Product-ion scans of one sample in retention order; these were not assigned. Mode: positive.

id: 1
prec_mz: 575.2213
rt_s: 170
|Ion m/z|Intensity (%)|
|:---|:---|
|145.0645|44|
|203.1273|48|
|227.0433|46|
|227.1078|48|
|231.0763|67|
|233.0706|64|
|235.1232|77|
|246.1724|62|
|249.1149|100|
|251.1031|39|
|259.1132|48|
|260.1325|43|
|262.1067|51|
|263.1079|64|
|267.0951|67|
|277.0917|43|
|307.1843|62|
|311.1536|47|
|321.1307|36|
|330.0500|56|
|336.9989|46|
|337.0753|61|
|337.0995|87|
|337.1766|48|
|338.0758|59|
|341.1050|40|
|343.1033|44|
|365.1234|56|
|365.1413|76|
|383.1437|56|
|440.0720|70|
|495.1559|60|
|498.1645|40|
|537.1622|46|
|559.1253|50|
|573.2913|42|
//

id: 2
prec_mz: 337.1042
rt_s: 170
|Ion m/z|Intensity (%)|
|:---|:---|
|161.0658|7|
|167.0654|4|
|168.0835|6|
|171.0020|5|
|175.1158|7|
|189.0061|4|
|205.0984|3|
|216.0901|4|
|249.0497|4|
|249.1210|5|
|265.0461|5|
|271.1016|6|
|283.0495|5|
|296.0460|4|
|305.1038|5|
|318.2061|5|
|335.1335|9|
|335.1902|5|
|337.1004|100|
//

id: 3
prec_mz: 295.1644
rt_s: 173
|Ion m/z|Intensity (%)|
|:---|:---|
|93.0714|17|
|139.0519|28|
|141.0244|14|
|190.1261|18|
|205.0086|12|
|215.1372|9|
|243.0964|14|
|245.0642|12|
|257.1936|13|
|261.1280|12|
|261.1617|11|
|278.1306|10|
|279.1664|15|
|292.1877|8|
|293.1055|17|
|295.1649|100|
//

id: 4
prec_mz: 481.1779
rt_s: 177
|Ion m/z|Intensity (%)|
|:---|:---|
|137.0412|15|
|173.1277|24|
|181.0421|100|
|181.9775|15|
|191.0244|14|
|199.0511|16|
|200.9761|14|
|208.1063|13|
|211.0950|21|
|228.1022|14|
|231.0343|11|
|240.0676|7|
|265.1425|17|
|267.1593|46|
|268.0616|12|
|269.0705|14|
|272.0364|18|
|273.1467|16|
|315.1399|19|
|318.1267|18|
|319.2418|15|
|325.1811|13|
|342.9734|8|
|343.0718|7|
|343.1094|17|
|365.1434|9|
|371.2343|15|
|373.1648|16|
|383.1136|14|
|387.1062|13|
|434.2382|13|
|447.2109|11|
//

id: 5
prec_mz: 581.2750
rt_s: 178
|Ion m/z|Intensity (%)|
|:---|:---|
|167.0745|3|
|177.9565|4|
|197.1273|4|
|225.0246|3|
|265.1371|4|
|267.1554|100|
|268.1617|22|
|269.1602|4|
|309.1672|3|
|321.1626|3|
|322.1204|4|
|325.1983|3|
|337.0404|3|
|337.1072|12|
|337.1730|4|
|338.1146|9|
|357.1228|4|
|369.1890|3|
|545.2729|4|
//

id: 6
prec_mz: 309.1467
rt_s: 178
|Ion m/z|Intensity (%)|
|:---|:---|
|99.0793|13|
|115.0779|8|
|147.0581|10|
|161.1250|13|
|163.0536|12|
|175.1033|7|
|179.0951|14|
|222.1427|6|
|223.1027|8|
|227.1594|10|
|247.1376|6|
|249.1293|9|
|265.1497|10|
|267.1603|9|
|273.1723|12|
|287.1088|11|
|291.1395|10|
|293.1323|7|
|293.2293|11|
|309.1437|100|
//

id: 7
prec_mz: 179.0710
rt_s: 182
|Ion m/z|Intensity (%)|
|:---|:---|
|119.0472|74|
|147.0461|38|
|149.0983|100|
|150.0073|17|
|157.9360|58|
|161.0581|76|
//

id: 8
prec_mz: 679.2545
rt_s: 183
|Ion m/z|Intensity (%)|
|:---|:---|
|163.0684|4|
|173.0598|4|
|181.0567|8|
|181.0877|5|
|226.0462|5|
|277.0952|4|
|283.1118|3|
|329.1317|3|
|331.1992|3|
|336.1163|5|
|336.9617|4|
|337.0428|11|
|337.1054|57|
|338.1109|6|
|347.1750|3|
|356.1419|4|
|363.1364|5|
|365.0358|4|
|365.1383|100|
|365.2108|7|
|366.1347|12|
|367.1351|3|
|373.1499|3|
|383.2120|4|
|396.1174|4|
|407.2111|4|
|417.1540|3|
|431.1957|3|
|465.1104|4|
|473.1132|4|
|519.1915|4|
|525.2382|4|
|530.2292|3|
|597.9284|5|
|625.2051|4|
|637.1362|3|
//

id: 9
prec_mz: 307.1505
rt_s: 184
|Ion m/z|Intensity (%)|
|:---|:---|
|85.0291|95|
|107.0881|56|
|109.0326|44|
|139.0632|69|
|267.9767|59|
|288.1597|66|
|289.2755|100|
//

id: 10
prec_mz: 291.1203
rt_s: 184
|Ion m/z|Intensity (%)|
|:---|:---|
|145.0401|41|
|211.1316|56|
|217.0692|41|
|226.1395|56|
|227.0616|45|
|247.0170|65|
|256.0480|62|
|257.1362|100|
|260.0934|38|
//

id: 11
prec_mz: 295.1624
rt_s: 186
|Ion m/z|Intensity (%)|
|:---|:---|
|109.0571|9|
|139.0412|12|
|139.0878|9|
|152.0595|7|
|155.1109|6|
|167.1417|13|
|177.0712|3|
|189.0645|5|
|189.0863|8|
|195.1375|7|
|207.1076|4|
|215.1564|6|
|217.1028|8|
|217.1517|2|
|243.1290|8|
|245.0682|7|
|251.2373|3|
|253.0866|5|
|259.1707|5|
|263.0700|5|
|276.1915|9|
|277.1055|7|
|277.1449|4|
|279.1315|7|
|279.2312|6|
|293.1252|17|
|293.1818|3|
|295.1603|100|
//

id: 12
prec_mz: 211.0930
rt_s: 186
|Ion m/z|Intensity (%)|
|:---|:---|
|97.0547|2|
|105.0398|5|
|108.0908|2|
|109.0614|2|
|109.0995|2|
|112.1254|1|
|124.1186|1|
|131.9799|2|
|133.0647|2|
|135.1059|2|
|147.0716|2|
|149.0293|2|
|149.0620|10|
|171.2240|1|
|175.1427|3|
|192.0743|2|
|193.1479|1|
|211.0931|100|
//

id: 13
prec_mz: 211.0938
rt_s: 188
|Ion m/z|Intensity (%)|
|:---|:---|
|91.0555|18|
|95.0901|18|
|105.0074|18|
|105.0374|24|
|126.0650|14|
|137.1119|13|
|149.0549|52|
|149.0812|16|
|150.0680|15|
|183.0359|5|
|193.1238|9|
|211.0901|100|
//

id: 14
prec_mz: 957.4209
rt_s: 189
|Ion m/z|Intensity (%)|
|:---|:---|
|107.0497|53|
|108.0506|4|
|133.0672|8|
|148.0861|5|
|187.1120|27|
|188.1084|5|
|240.1085|4|
|281.1533|56|
|282.1487|11|
|299.1633|15|
|317.1734|100|
|317.3741|3|
|318.1812|34|
|319.1819|4|
|359.1868|6|
|461.2175|5|
|479.2197|10|
|480.1696|3|
|498.6702|4|
//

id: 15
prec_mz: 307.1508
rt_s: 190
|Ion m/z|Intensity (%)|
|:---|:---|
|95.0477|4|
|161.0854|7|
|167.1058|7|
|172.0547|9|
|181.0474|8|
|185.1433|9|
|197.1187|9|
|205.0730|9|
|212.9899|7|
|230.0919|9|
|231.0415|7|
|246.1477|9|
|247.1717|9|
|271.1093|2|
|291.1586|7|
|291.2057|9|
|307.1479|100|
//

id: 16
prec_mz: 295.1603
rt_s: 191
|Ion m/z|Intensity (%)|
|:---|:---|
|121.0419|29|
|125.0956|36|
|151.1153|56|
|157.1178|30|
|163.1479|36|
|165.0921|43|
|165.1173|36|
|173.1373|38|
|190.1545|36|
|193.1106|31|
|198.1253|26|
|199.1459|45|
|211.1266|10|
|216.0742|25|
|219.1005|59|
|233.1528|27|
|235.0996|32|
|237.0864|55|
|241.1599|30|
|241.1856|39|
|242.1001|11|
|277.1238|36|
|277.1644|76|
|278.1589|24|
|279.1178|31|
|293.1318|100|
//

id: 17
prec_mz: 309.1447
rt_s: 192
|Ion m/z|Intensity (%)|
|:---|:---|
|121.0406|7|
|185.0369|10|
|197.1297|7|
|209.1161|8|
|213.0698|6|
|223.1045|5|
|225.0891|9|
|242.1152|6|
|247.0985|8|
|262.9855|6|
|273.0471|7|
|273.1295|9|
|285.0240|6|
|286.0251|5|
|291.1303|80|
|291.1920|9|
|292.0931|5|
|292.1386|30|
|293.1446|10|
|294.3123|5|
|307.1584|37|
|309.1467|100|
//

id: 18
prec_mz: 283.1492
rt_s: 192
|Ion m/z|Intensity (%)|
|:---|:---|
|97.0629|9|
|109.1067|12|
|143.1066|7|
|148.0587|7|
|176.1327|8|
|179.1538|7|
|189.1225|9|
|199.0946|10|
|205.1266|7|
|206.0177|6|
|225.1879|6|
|229.0846|5|
|237.1037|5|
|245.0741|6|
|247.1024|7|
|247.2448|9|
|248.2199|7|
|253.0793|7|
|264.7899|2|
|265.0971|10|
|265.1944|3|
|265.8109|2|
|266.2040|3|
|267.1300|6|
|267.2641|7|
|281.1153|4|
|281.1403|11|
|283.1452|100|
//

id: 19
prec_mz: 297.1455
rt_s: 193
|Ion m/z|Intensity (%)|
|:---|:---|
|91.0469|19|
|98.1042|30|
|105.0711|25|
|107.0497|23|
|111.0855|29|
|122.0680|15|
|123.0815|28|
|128.0828|17|
|133.0665|100|
|136.9910|28|
|147.0807|24|
|153.0447|18|
|161.1266|23|
|163.1107|21|
|165.0873|21|
|171.1227|23|
|177.0906|21|
|183.0948|36|
|193.0872|27|
|195.0951|20|
|216.1484|21|
|239.1029|23|
|251.0751|21|
|256.1087|16|
|259.1314|19|
|261.1450|21|
|275.2585|24|
|277.1851|21|
|279.1925|16|
|279.2431|18|
|280.0814|19|
|280.2044|24|
|281.1670|21|
|295.0765|22|
|295.1046|48|
|297.1440|81|
//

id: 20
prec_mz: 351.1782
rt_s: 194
|Ion m/z|Intensity (%)|
|:---|:---|
|85.0960|14|
|121.0103|9|
|163.0386|12|
|163.0587|7|
|167.0716|19|
|185.0702|10|
|188.0703|18|
|197.0131|13|
|210.0733|9|
|215.1061|9|
|221.0388|12|
|233.1497|13|
|274.1932|6|
|277.0233|15|
|290.0298|18|
|290.2800|14|
|297.1549|14|
|299.1834|11|
|307.1443|7|
|317.1670|12|
|333.1050|8|
|334.1606|14|
|336.3240|4|
|349.1618|24|
|351.1754|100|
//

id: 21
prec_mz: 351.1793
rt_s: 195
|Ion m/z|Intensity (%)|
|:---|:---|
|102.0907|6|
|110.1087|8|
|123.1067|9|
|191.1120|7|
|213.1568|7|
|217.1485|8|
|223.1328|11|
|237.1180|8|
|259.1191|2|
|272.0832|10|
|279.1222|8|
|291.1637|7|
|293.1328|11|
|297.1543|12|
|309.1395|4|
|312.0899|4|
|333.1360|9|
|335.1857|15|
|348.3365|3|
|348.8562|6|
|349.0914|9|
|349.1845|25|
|351.1788|100|
//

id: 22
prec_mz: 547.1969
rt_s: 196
|Ion m/z|Intensity (%)|
|:---|:---|
|181.0432|5|
|233.0819|17|
|234.0887|3|
|325.0961|4|
|337.1049|100|
|337.1524|10|
|338.0999|22|
|339.1190|5|
|343.1036|3|
|439.9808|3|
//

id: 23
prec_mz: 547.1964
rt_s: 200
|Ion m/z|Intensity (%)|
|:---|:---|
|153.0898|6|
|169.0581|8|
|179.0656|6|
|181.0244|6|
|181.0510|11|
|182.0866|6|
|225.0608|5|
|231.1422|6|
|233.0546|6|
|233.0794|22|
|233.1094|7|
|234.0820|5|
|235.0468|6|
|267.1288|6|
|282.0390|6|
|282.1188|5|
|283.0826|6|
|301.0632|6|
|305.1211|8|
|306.1416|12|
|319.0424|7|
|332.1503|6|
|335.1675|8|
|337.0221|9|
|337.1040|100|
|337.1555|9|
|338.0425|8|
|338.0907|23|
|338.1256|6|
|340.1192|7|
|365.1246|6|
|365.1469|6|
|455.1923|6|
|493.1822|5|
|544.3316|6|
|545.1675|6|
//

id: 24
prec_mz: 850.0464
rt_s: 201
|Ion m/z|Intensity (%)|
|:---|:---|
|166.0292|7|
|175.9948|5|
|227.8247|5|
|236.9557|5|
|299.9308|5|
|305.0936|5|
|317.9179|5|
|319.9105|5|
|331.1168|5|
|348.9617|11|
|359.9495|5|
|365.0258|9|
|365.0882|5|
|381.2199|6|
|393.1517|6|
|403.0438|7|
|408.1888|6|
|425.1210|6|
|429.9218|6|
|451.9371|11|
|479.2213|6|
|523.9512|6|
|535.1509|5|
|541.9563|5|
|551.2483|6|
|563.9393|10|
|564.0127|8|
|583.9278|6|
|655.9717|8|
|675.9746|21|
|695.9322|9|
|695.9891|6|
|807.8349|5|
|807.9268|25|
|808.0002|100|
|809.0027|12|
//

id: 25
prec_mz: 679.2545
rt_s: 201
|Ion m/z|Intensity (%)|
|:---|:---|
|137.0126|6|
|149.0526|7|
|208.1271|6|
|237.1023|5|
|251.1334|7|
|252.9346|8|
|295.0883|8|
|302.0048|6|
|305.1435|6|
|332.1336|8|
|335.1387|5|
|337.0439|7|
|337.0601|7|
|337.1062|64|
|338.0693|10|
|347.0888|5|
|349.1757|11|
|351.1801|11|
|351.2141|6|
|353.2358|7|
|363.2195|9|
|365.0065|7|
|365.0507|7|
|365.1334|100|
|366.1379|44|
|367.1296|8|
|367.1628|10|
|367.2074|12|
|374.1178|5|
|384.1081|7|
|387.1530|10|
|403.9926|5|
|416.1479|7|
|467.2001|6|
|488.2521|5|
|677.2358|6|
//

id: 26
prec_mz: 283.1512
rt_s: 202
|Ion m/z|Intensity (%)|
|:---|:---|
|139.1104|8|
|151.0518|23|
|157.1267|12|
|163.1476|15|
|171.1071|15|
|177.0978|17|
|185.0830|20|
|191.0005|19|
|201.0647|7|
|205.1857|24|
|211.0934|16|
|214.1800|16|
|219.1337|17|
|220.1409|22|
|223.1385|4|
|237.1758|12|
|241.2099|12|
|247.1365|40|
|247.1690|12|
|247.2373|15|
|254.0393|17|
|265.0785|14|
|265.1108|4|
|265.1363|31|
|265.1633|29|
|265.2430|16|
|266.2234|13|
|267.1843|23|
|281.1259|7|
|281.1600|19|
|283.1506|100|
//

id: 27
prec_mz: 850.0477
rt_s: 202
|Ion m/z|Intensity (%)|
|:---|:---|
|165.1259|8|
|177.0048|7|
|230.9225|6|
|236.9535|10|
|245.0105|6|
|263.1432|6|
|287.1751|6|
|297.2084|7|
|297.9316|7|
|299.8551|7|
|299.9040|9|
|306.1466|6|
|324.1708|6|
|339.8680|6|
|449.9530|7|
|451.9256|8|
|485.1764|6|
|496.0003|8|
|507.0327|8|
|509.2032|6|
|543.9608|15|
|563.8972|8|
|563.9714|14|
|569.2707|7|
|583.9532|6|
|584.9882|10|
|587.1536|6|
|594.9615|6|
|656.0248|7|
|656.9394|6|
|675.9634|17|
|807.8798|8|
|808.0070|100|
|809.0095|17|
|809.9689|6|
|850.0539|30|
//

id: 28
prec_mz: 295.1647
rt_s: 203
|Ion m/z|Intensity (%)|
|:---|:---|
|105.0691|5|
|109.0674|8|
|119.0461|5|
|121.0344|8|
|121.1018|13|
|125.0298|10|
|125.0994|13|
|139.1109|8|
|141.1222|6|
|163.0990|7|
|191.0820|5|
|194.1648|12|
|195.0930|4|
|197.0001|5|
|201.1490|10|
|209.1180|6|
|211.0909|5|
|211.1316|7|
|211.1494|11|
|212.1298|8|
|218.1320|8|
|231.1659|7|
|255.2311|7|
|259.1223|6|
|259.1566|8|
|273.0037|10|
|277.1503|100|
|277.2207|8|
|278.1490|15|
|279.1010|5|
|279.1603|11|
|279.2005|7|
|279.2278|9|
|293.1190|7|
|293.1649|8|
|295.1657|75|
//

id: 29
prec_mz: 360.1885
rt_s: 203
|Ion m/z|Intensity (%)|
|:---|:---|
|104.9836|25|
|121.0652|23|
|151.1150|19|
|163.0778|100|
|164.0737|33|
|183.0950|18|
|185.1292|11|
|186.9769|11|
|191.1081|22|
|209.1510|23|
|216.0912|9|
|221.9646|17|
|257.1284|14|
|262.1607|19|
|266.1366|10|
|277.1358|19|
|287.1785|13|
|307.1302|8|
|307.1966|12|
|323.2076|10|
|327.1242|42|
|327.2000|19|
|340.1657|18|
|341.1942|45|
|343.1576|25|
|343.2290|15|
//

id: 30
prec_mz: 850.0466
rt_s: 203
|Ion m/z|Intensity (%)|
|:---|:---|
|153.0020|11|
|173.9949|12|
|175.9882|17|
|224.9399|11|
|232.9084|9|
|243.9433|13|
|245.9298|12|
|245.9519|9|
|248.9235|9|
|249.1526|9|
|263.1580|9|
|283.0627|9|
|293.1988|11|
|299.9207|12|
|304.1811|14|
|337.0898|10|
|414.2184|13|
|462.1037|11|
|469.1589|10|
|471.9669|18|
|523.2142|11|
|523.9698|10|
|526.3547|12|
|542.3051|9|
|543.9422|12|
|549.1830|11|
|549.3113|9|
|568.2315|10|
|644.6829|10|
|675.9854|29|
|695.9643|13|
|709.0638|9|
|807.8869|41|
|808.0057|100|
|809.0064|34|
|850.0471|54|
//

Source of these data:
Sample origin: Homo sapiens
Instrument: maXis
Extract: 80% methanol
Method: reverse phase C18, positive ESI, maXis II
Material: skin swab
Clinical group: deceased
Treatment: decomposition of donor body outdoors
Dataset: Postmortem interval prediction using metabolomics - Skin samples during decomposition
